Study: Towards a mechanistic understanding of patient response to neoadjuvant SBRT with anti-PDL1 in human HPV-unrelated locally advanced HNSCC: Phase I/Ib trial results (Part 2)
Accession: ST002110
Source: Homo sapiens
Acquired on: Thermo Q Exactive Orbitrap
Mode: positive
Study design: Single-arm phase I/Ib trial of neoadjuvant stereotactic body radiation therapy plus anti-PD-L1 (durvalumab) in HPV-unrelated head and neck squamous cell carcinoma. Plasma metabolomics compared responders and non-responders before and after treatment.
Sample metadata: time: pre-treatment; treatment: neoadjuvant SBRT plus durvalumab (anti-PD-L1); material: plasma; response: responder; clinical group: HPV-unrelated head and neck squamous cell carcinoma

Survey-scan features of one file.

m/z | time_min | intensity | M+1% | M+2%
470.216 | 1.77 | 1.6e6 | 28 | -
231.149 | 1.77 | 9.1e5 | - | -
251.175 | 1.78 | 3.8e6 | 13 | -
488.227 | 1.78 | 1.8e6 | 30 | 28
502.243 | 1.78 | 1.9e6 | 32 | -
180.065 | 1.78 | 1.7e6 | - | -
218.211 | 1.79 | 1.5e6 | - | -
421.146 | 1.79 | 2.2e6 | 20 | -
312.195 | 1.79 | 1.1e6 | 21 | -
286.201 | 1.79 | 8.0e5 | - | -
308.164 | 1.80 | 7.1e7 | 22 | 2
416.191 | 1.80 | 5.0e7 | 21 | 3
430.170 | 1.80 | 4.7e7 | 22 | 3
141.070 | 1.80 | 1.5e7 | 11 | -
363.143 | 1.80 | 8.6e6 | 21 | 2
159.117 | 1.80 | 5.5e6 | 11 | -
205.122 | 1.80 | 3.5e6 | 14 | -
381.154 | 1.80 | 3.4e6 | 20 | -
326.211 | 1.80 | 2.4e6 | 24 | -
191.106 | 1.80 | 2.3e6 | 14 | -
435.125 | 1.80 | 2.1e6 | 19 | -
219.101 | 1.80 | 1.7e6 | 16 | -
418.207 | 1.80 | 1.6e6 | 27 | -
365.159 | 1.80 | 1.2e6 | 22 | -
706.321 | 1.80 | 1.1e6 | - | -
399.164 | 1.80 | 9.2e5 | - | -
828.328 | 1.80 | 9.1e5 | 51 | 16
117.070 | 1.80 | 6.7e5 | - | -
511.088 | 1.80 | 6.2e5 | 46 | -
177.127 | 1.80 | 6.1e5 | - | -
377.123 | 1.80 | 5.6e5 | 26 | -
842.307 | 1.80 | 5.3e5 | 51 | -
345.133 | 1.80 | 5.3e5 | - | -
395.133 | 1.81 | 6.0e6 | 21 | 3
322.180 | 1.81 | 1.2e7 | 20 | 2
256.154 | 1.81 | 3.4e6 | 12 | -
528.285 | 1.81 | 7.8e5 | - | -
510.090 | 1.81 | 6.7e5 | - | -
122.096 | 1.82 | 7.5e6 | 8 | -
221.128 | 1.82 | 6.1e6 | 12 | 3
240.180 | 1.82 | 1.7e6 | - | -
135.084 | 1.82 | 1.1e6 | - | -
179.118 | 1.82 | 7.2e5 | - | -
196.133 | 1.82 | 7.0e5 | - | -
288.216 | 1.82 | 6.8e5 | - | -
243.110 | 1.82 | 6.1e5 | - | -
134.060 | 1.83 | 1.2e6 | 8 | -
227.010 | 1.83 | 7.5e5 | 7 | -
113.017 | 1.83 | 7.4e5 | - | -
270.133 | 1.83 | 1.1e6 | 15 | -
180.102 | 1.84 | 5.5e6 | 8 | -
154.990 | 1.84 | 2.8e6 | - | -
118.086 | 1.84 | 1.5e6 | 5 | 5
216.981 | 1.84 | 1.2e6 | - | -
392.090 | 1.84 | 1.0e6 | 16 | -
198.017 | 1.84 | 5.1e5 | - | -
111.519 | 1.84 | 1.5e7 | 2 | -
111.020 | 1.84 | 1.3e7 | 9 | -
112.018 | 1.84 | 5.5e6 | - | -
110.020 | 1.84 | 4.6e6 | - | -
131.533 | 1.84 | 4.4e6 | - | -
156.991 | 1.84 | 3.8e6 | 4 | 38
199.015 | 1.84 | 2.8e6 | 6 | -
213.196 | 1.84 | 2.2e6 | 14 | -
181.014 | 1.84 | 2.0e6 | 6 | 37
246.242 | 1.84 | 1.9e6 | 14 | -
132.531 | 1.84 | 1.8e6 | - | -
90.507 | 1.84 | 9.2e5 | - | -
226.012 | 1.84 | 8.4e5 | 4 | 40
84.057 | 1.84 | 7.2e5 | - | -
109.522 | 1.84 | 7.0e5 | - | -
215.983 | 1.84 | 6.9e5 | - | -
520.339 | 1.84 | 6.6e5 | 30 | -
105.953 | 1.84 | 5.3e5 | - | -
328.175 | 1.85 | 1.2e6 | 17 | -
314.232 | 1.85 | 8.9e5 | 22 | -
350.232 | 1.85 | 6.4e5 | 23 | -
154.123 | 1.85 | 9.7e5 | 9 | -
214.144 | 1.85 | 6.9e5 | - | -
278.190 | 1.88 | 2.9e7 | 21 | 2
316.248 | 1.88 | 1.0e6 | - | -
114.073 | 1.88 | 7.2e5 | 5 | -
141.070 | 1.88 | 7.0e6 | 11 | -
292.205 | 1.89 | 7.2e7 | 22 | 2
254.138 | 1.89 | 5.8e7 | 13 | 1
259.094 | 1.89 | 2.6e6 | 15 | -
335.055 | 1.89 | 1.9e6 | - | -
473.216 | 1.89 | 1.3e6 | 30 | -
529.136 | 1.89 | 7.6e5 | - | -
336.052 | 1.89 | 6.5e5 | 18 | 15
219.101 | 1.90 | 3.2e6 | 14 | -
191.106 | 1.90 | 2.6e6 | 13 | -
334.058 | 1.90 | 1.8e6 | - | -
530.134 | 1.90 | 1.0e6 | 38 | 11
375.084 | 1.90 | 5.2e5 | - | -
205.122 | 1.91 | 1.6e7 | 14 | -
274.273 | 1.91 | 5.7e6 | 18 | 2
159.117 | 1.91 | 5.5e6 | 12 | -
312.144 | 1.91 | 3.4e6 | 15 | -
241.227 | 1.91 | 2.5e6 | 14 | -
163.075 | 1.91 | 1.4e6 | - | -
441.226 | 1.91 | 1.2e6 | 31 | -
230.247 | 1.91 | 7.4e5 | - | -
459.237 | 1.91 | 7.0e5 | - | -
83.060 | 1.91 | 1.4e8 | 5 | -
240.159 | 1.91 | 2.0e7 | 13 | 1
524.370 | 1.91 | 1.9e6 | 27 | 7
97.076 | 1.91 | 1.4e6 | 5 | -
703.574 | 1.91 | 1.2e6 | - | -
222.149 | 1.91 | 1.0e6 | 13 | -
361.105 | 1.91 | 9.8e5 | - | -
84.057 | 1.91 | 9.8e5 | - | -
362.102 | 1.91 | 8.9e5 | - | -
177.127 | 1.91 | 7.5e5 | - | -
144.982 | 1.92 | 2.3e8 | 4 | 45
145.979 | 1.92 | 1.5e6 | - | -
147.977 | 1.92 | 7.5e5 | - | -
298.164 | 1.92 | 5.5e5 | - | -
183.078 | 1.92 | 5.3e5 | - | -
496.339 | 1.92 | 4.3e7 | 26 | -
518.321 | 1.92 | 1.3e6 | 27 | -
466.315 | 1.93 | 5.7e5 | 26 | -
122.096 | 1.93 | 1.5e6 | 8 | -
512.334 | 1.94 | 6.1e5 | 27 | -
498.345 | 1.95 | 1.9e6 | - | -
297.645 | 1.95 | 8.1e5 | 28 | -
787.603 | 1.95 | 4.9e5 | 47 | -
103.955 | 1.95 | 8.3e6 | 2 | 44
147.983 | 1.95 | 4.5e6 | - | -
758.569 | 1.95 | 2.5e6 | 53 | -
247.144 | 1.95 | 2.2e6 | 15 | -
704.577 | 1.95 | 5.3e5 | 31 | -
239.117 | 1.95 | 4.9e5 | 15 | -
84.057 | 1.96 | 7.7e5 | - | -
208.096 | 1.96 | 5.8e5 | 8 | -
269.258 | 1.96 | 5.1e5 | 15 | -
522.354 | 1.97 | 7.9e6 | 27 | -
400.196 | 1.97 | 1.8e6 | 25 | -
760.584 | 1.97 | 1.5e6 | 48 | 10
786.600 | 1.97 | 1.2e6 | - | -
784.584 | 1.97 | 6.0e5 | 56 | -
343.295 | 1.97 | 5.3e5 | 23 | -
223.096 | 1.97 | 5.0e5 | - | -
424.341 | 2.01 | 6.0e5 | 24 | -
144.982 | 2.33 | 1.2e8 | 4 | 45
103.955 | 2.33 | 4.9e6 | 2 | 41
145.979 | 2.33 | 7.5e5 | - | -
145.985 | 3.44 | 5.2e5 | - | -
144.982 | 3.74 | 1.4e7 | 4 | 45
103.955 | 3.74 | 5.0e5 | 2 | 43
105.042 | 3.75 | 8.3e5 | - | -
90.506 | 3.77 | 5.2e5 | - | -
111.039 | 3.78 | 9.0e5 | - | -
133.033 | 3.78 | 4.9e5 | - | -
208.039 | 3.79 | 4.9e5 | - | -
102.034 | 3.80 | 9.7e6 | - | -
205.017 | 3.80 | 8.3e6 | 6 | -
89.507 | 3.80 | 8.1e6 | - | -
223.988 | 3.80 | 5.7e6 | - | -
111.521 | 3.80 | 4.1e6 | - | -
213.011 | 3.80 | 3.2e6 | 6 | 57
94.045 | 3.80 | 3.0e6 | - | -
163.990 | 3.80 | 2.9e6 | - | -
520.339 | 3.80 | 2.8e6 | 27 | -
171.985 | 3.80 | 2.8e6 | 5 | 51
153.993 | 3.80 | 2.4e6 | - | -
122.547 | 3.80 | 2.2e6 | - | -
194.975 | 3.80 | 2.0e6 | - | -
139.018 | 3.80 | 2.0e6 | - | -
524.370 | 3.80 | 1.9e6 | 33 | -
167.013 | 3.80 | 1.8e6 | 8 | -
288.633 | 3.80 | 1.1e6 | - | -
217.007 | 3.80 | 1.1e6 | - | -
175.980 | 3.80 | 1.0e6 | - | -
81.520 | 3.80 | 9.9e5 | - | -
123.040 | 3.80 | 9.2e5 | 14 | 17
760.584 | 3.80 | 8.9e5 | 45 | 12
786.600 | 3.80 | 8.3e5 | 44 | 20
102.535 | 3.80 | 7.3e5 | - | -
97.991 | 3.80 | 5.5e5 | - | -
151.035 | 3.80 | 5.1e5 | - | -
164.067 | 3.80 | 4.9e5 | - | -
203.022 | 3.80 | 4.9e5 | - | -
114.017 | 3.80 | 1.5e7 | - | -
132.531 | 3.80 | 1.3e7 | - | -
109.522 | 3.80 | 8.8e6 | - | -
115.015 | 3.80 | 7.9e6 | - | -
190.979 | 3.80 | 5.8e6 | 6 | 54
116.015 | 3.80 | 5.6e6 | - | -
102.509 | 3.80 | 4.2e6 | - | -
93.504 | 3.80 | 3.8e6 | - | -
130.522 | 3.80 | 3.2e6 | - | -
209.013 | 3.80 | 3.0e6 | 8 | 14
103.508 | 3.80 | 2.7e6 | - | -
94.502 | 3.80 | 2.0e6 | - | -
104.507 | 3.80 | 1.7e6 | - | -
296.146 | 3.80 | 1.6e6 | 32 | -
182.947 | 3.80 | 1.6e6 | 8 | 44
108.023 | 3.80 | 1.5e6 | - | -
140.951 | 3.80 | 1.4e6 | - | -
124.956 | 3.80 | 1.2e6 | - | -
95.502 | 3.80 | 1.2e6 | - | -
221.977 | 3.80 | 1.1e6 | - | -
287.632 | 3.80 | 1.0e6 | 46 | -
114.519 | 3.80 | 1.0e6 | - | -
223.974 | 3.80 | 1.0e6 | - | -
115.516 | 3.80 | 1.0e6 | - | -
182.018 | 3.80 | 7.6e5 | - | -
310.161 | 3.80 | 6.8e5 | 36 | -
119.014 | 3.80 | 6.8e5 | - | -
89.008 | 3.80 | 6.6e5 | - | -
136.062 | 3.80 | 6.5e5 | - | -
225.972 | 3.80 | 5.1e5 | - | -
116.517 | 3.80 | 4.9e5 | - | -
110.519 | 3.81 | 1.2e6 | - | -
237.019 | 3.81 | 6.9e5 | - | -
101.071 | 3.81 | 6.2e5 | - | -
130.533 | 3.81 | 3.9e6 | - | -
132.032 | 3.81 | 1.3e6 | - | -
97.076 | 3.81 | 8.1e5 | - | -
131.533 | 3.82 | 3.3e7 | - | -
89.507 | 3.82 | 1.2e7 | - | -
496.339 | 3.82 | 5.1e6 | 25 | 4
132.035 | 3.82 | 3.4e6 | - | -
195.993 | 3.82 | 2.6e6 | - | -
149.988 | 3.82 | 1.6e6 | - | -
133.530 | 3.82 | 1.6e6 | - | -
116.524 | 3.82 | 1.4e6 | - | -
162.984 | 3.82 | 1.4e6 | - | -
133.033 | 3.82 | 1.2e6 | - | -
98.961 | 3.82 | 1.1e6 | - | -
297.645 | 3.82 | 9.2e5 | 52 | -
68.993 | 3.82 | 7.1e5 | - | -
113.518 | 3.82 | 5.3e5 | - | -
134.530 | 3.82 | 5.2e5 | - | -
149.953 | 3.82 | 5.0e5 | - | -
83.060 | 3.82 | 1.2e8 | 5 | -
111.020 | 3.82 | 1.0e8 | - | -
112.018 | 3.82 | 3.9e7 | - | -
139.988 | 3.82 | 3.9e7 | 3 | 39
181.014 | 3.82 | 1.5e7 | - | -
84.081 | 3.82 | 1.3e7 | - | -
208.015 | 3.82 | 9.4e6 | - | -
207.017 | 3.82 | 8.1e6 | - | -
90.507 | 3.82 | 6.5e6 | - | -
183.010 | 3.82 | 5.2e6 | - | -
346.009 | 3.82 | 4.9e6 | 11 | -
226.012 | 3.82 | 3.5e6 | - | -
112.519 | 3.82 | 2.9e6 | - | -
91.504 | 3.82 | 2.3e6 | - | -
143.981 | 3.82 | 1.8e6 | - | -
182.012 | 3.82 | 1.4e6 | - | -
166.988 | 3.82 | 1.3e6 | - | -
228.007 | 3.82 | 1.3e6 | - | -
178.991 | 3.82 | 1.2e6 | - | -
150.996 | 3.82 | 1.0e6 | - | -
297.146 | 3.82 | 8.8e5 | - | -
164.981 | 3.82 | 8.7e5 | - | -
185.007 | 3.82 | 8.1e5 | - | -
165.991 | 3.82 | 7.0e5 | - | -
289.132 | 3.82 | 7.0e5 | - | -
182.022 | 3.82 | 6.8e5 | - | -
99.959 | 3.82 | 6.0e5 | - | -
192.022 | 3.82 | 5.9e5 | - | -
166.980 | 3.82 | 5.8e5 | - | -
525.008 | 3.82 | 5.7e5 | 42 | 43
69.993 | 3.82 | 5.4e5 | - | -
317.659 | 3.82 | 5.4e5 | - | -
70.492 | 3.82 | 5.3e5 | - | -
484.979 | 3.82 | 5.2e5 | 38 | -
168.998 | 3.82 | 5.1e5 | - | -
142.984 | 3.82 | 5.1e5 | - | -
219.976 | 3.84 | 8.1e5 | - | -
209.018 | 3.84 | 6.1e5 | - | -
113.017 | 3.84 | 5.1e6 | - | -
215.984 | 3.84 | 3.7e6 | - | -
199.029 | 3.84 | 1.0e6 | - | -
112.518 | 3.84 | 9.1e5 | - | -
85.084 | 3.84 | 6.9e5 | - | -
522.355 | 3.84 | 6.0e5 | 32 | -
118.527 | 3.84 | 4.9e5 | - | -
216.981 | 3.87 | 8.8e6 | 3 | 31
175.954 | 3.87 | 3.5e6 | - | -
174.957 | 3.87 | 2.6e6 | - | -
217.979 | 3.87 | 2.4e6 | - | -
176.953 | 3.87 | 1.1e6 | - | -
177.951 | 3.87 | 1.1e6 | - | -
100.513 | 3.87 | 8.3e5 | - | -
111.519 | 3.88 | 1.2e8 | 0 | -
157.988 | 3.88 | 2.6e7 | 4 | 1
140.986 | 3.88 | 1.9e7 | 4 | 2
199.015 | 3.88 | 1.7e7 | 6 | -
100.011 | 3.88 | 1.5e7 | - | -
184.985 | 3.88 | 1.1e7 | - | -
91.006 | 3.88 | 9.6e6 | - | -
112.020 | 3.88 | 8.9e6 | - | -
90.507 | 3.88 | 6.7e6 | - | -
227.010 | 3.88 | 3.1e6 | 6 | -
198.017 | 3.88 | 2.6e6 | - | -
91.505 | 3.88 | 2.2e6 | - | -
183.020 | 3.88 | 1.6e6 | - | -
172.975 | 3.88 | 1.4e6 | - | -
200.012 | 3.88 | 1.2e6 | - | -
165.983 | 3.88 | 6.0e5 | - | -
185.983 | 3.88 | 2.0e7 | 4 | -
156.991 | 3.88 | 1.7e7 | - | -
158.986 | 3.88 | 7.0e6 | 4 | 15
186.981 | 3.88 | 4.1e6 | - | -
141.993 | 3.88 | 2.5e6 | 5 | -
98.961 | 3.88 | 9.9e5 | - | -
97.969 | 3.88 | 7.7e5 | - | -
334.911 | 3.88 | 5.6e5 | - | -
188.978 | 3.88 | 5.4e5 | - | -
349.007 | 3.88 | 5.1e5 | - | -
202.973 | 3.89 | 4.9e5 | - | -
68.993 | 3.90 | 8.4e5 | - | -
285.908 | 3.90 | 7.6e5 | - | -
201.975 | 3.90 | 7.0e5 | - | -
70.492 | 3.90 | 5.1e5 | - | -
120.025 | 3.90 | 4.9e5 | - | -
282.910 | 3.91 | 2.1e6 | 13 | 22
110.519 | 3.91 | 1.4e6 | - | -
89.507 | 3.92 | 2.0e7 | - | -
199.975 | 3.92 | 6.0e5 | - | -
88.509 | 3.93 | 1.3e6 | - | -
214.986 | 3.93 | 5.6e5 | - | -
486.960 | 3.94 | 5.6e5 | - | -
154.990 | 3.95 | 1.1e8 | - | -
138.995 | 3.95 | 1.0e7 | 4 | -
152.995 | 3.95 | 7.0e6 | - | -
97.969 | 3.95 | 1.2e6 | - | -
88.509 | 3.95 | 1.1e6 | - | -
194.021 | 3.95 | 8.5e5 | - | -
197.020 | 3.95 | 8.0e5 | - | -
155.987 | 3.95 | 6.1e5 | - | -
98.961 | 3.95 | 7.2e5 | - | -
117.028 | 3.95 | 6.3e5 | - | -
110.020 | 3.96 | 1.9e8 | - | -
110.522 | 3.96 | 1.5e7 | - | -
109.022 | 3.96 | 1.2e7 | - | -
130.533 | 3.96 | 7.6e6 | - | -
131.035 | 3.96 | 8.3e5 | - | -
133.033 | 3.96 | 5.9e5 | - | -
129.536 | 3.96 | 5.4e5 | - | -
91.505 | 3.96 | 1.6e6 | - | -
182.985 | 3.97 | 5.5e7 | - | -
98.512 | 3.97 | 3.1e7 | - | -
196.017 | 3.97 | 1.6e7 | - | -
172.956 | 3.97 | 1.5e7 | 3 | 27
213.983 | 3.97 | 1.2e7 | - | -
224.011 | 3.97 | 6.4e6 | 6 | -
141.959 | 3.97 | 5.6e6 | 2 | -
111.521 | 3.97 | 4.6e6 | - | -
180.990 | 3.97 | 2.9e6 | 6 | -
328.915 | 3.97 | 2.2e6 | - | -
215.979 | 3.97 | 2.0e6 | - | -
97.514 | 3.97 | 1.9e6 | - | -
180.022 | 3.97 | 1.9e6 | - | -
99.014 | 3.97 | 1.8e6 | - | -
331.913 | 3.97 | 1.7e6 | 10 | -
90.008 | 3.97 | 1.3e6 | - | -
318.886 | 3.97 | 1.0e6 | - | -
321.884 | 3.97 | 8.7e5 | - | -
211.987 | 3.97 | 8.3e5 | - | -
170.961 | 3.97 | 8.2e5 | - | -
200.995 | 3.97 | 7.0e5 | - | -
157.994 | 3.97 | 6.9e5 | - | -
131.929 | 3.97 | 6.8e5 | - | -
155.993 | 3.97 | 3.9e6 | - | -
155.991 | 3.97 | 1.8e6 | - | -
111.968 | 3.97 | 1.1e6 | - | -
98.014 | 3.97 | 9.7e5 | - | -
98.961 | 3.97 | 7.2e5 | - | -
287.888 | 3.97 | 6.6e5 | - | -
112.967 | 3.97 | 6.5e5 | - | -
137.000 | 3.97 | 5.4e5 | - | -
113.964 | 3.98 | 2.0e7 | 2 | -
89.507 | 3.98 | 2.3e7 | - | -
183.989 | 3.98 | 1.9e6 | - | -
97.969 | 3.98 | 1.3e6 | - | -
88.509 | 3.98 | 1.2e6 | - | -
109.524 | 3.98 | 7.9e5 | - | -
68.993 | 3.99 | 1.3e6 | - | -
110.519 | 4.00 | 1.4e6 | - | -
111.984 | 4.01 | 1.4e6 | - | -
77.999 | 4.01 | 8.8e5 | - | -
99.012 | 4.01 | 6.1e5 | - | -
167.998 | 4.03 | 5.1e6 | - | -
137.987 | 4.03 | 4.4e6 | - | -
128.951 | 4.03 | 3.5e6 | - | -
169.977 | 4.03 | 1.8e6 | - | -
181.988 | 4.03 | 1.5e6 | - | -
330.915 | 4.03 | 8.9e5 | - | -
97.969 | 4.03 | 8.9e5 | - | -
166.991 | 4.03 | 7.5e5 | - | -
171.034 | 4.03 | 7.3e5 | - | -
320.886 | 4.03 | 5.1e5 | - | -
201.008 | 4.03 | 6.3e5 | - | -
227.982 | 4.06 | 1.1e6 | 7 | -
242.034 | 4.08 | 7.0e5 | 9 | -
199.988 | 4.11 | 4.0e6 | 4 | -
186.956 | 4.11 | 1.2e6 | - | -
143.040 | 4.16 | 2.0e6 | - | -
171.993 | 4.16 | 1.9e6 | - | -
162.998 | 4.16 | 1.4e6 | - | -
190.993 | 4.16 | 1.2e6 | - | -
140.986 | 4.46 | 3.2e6 | - | -
131.534 | 4.62 | 7.9e5 | - | -
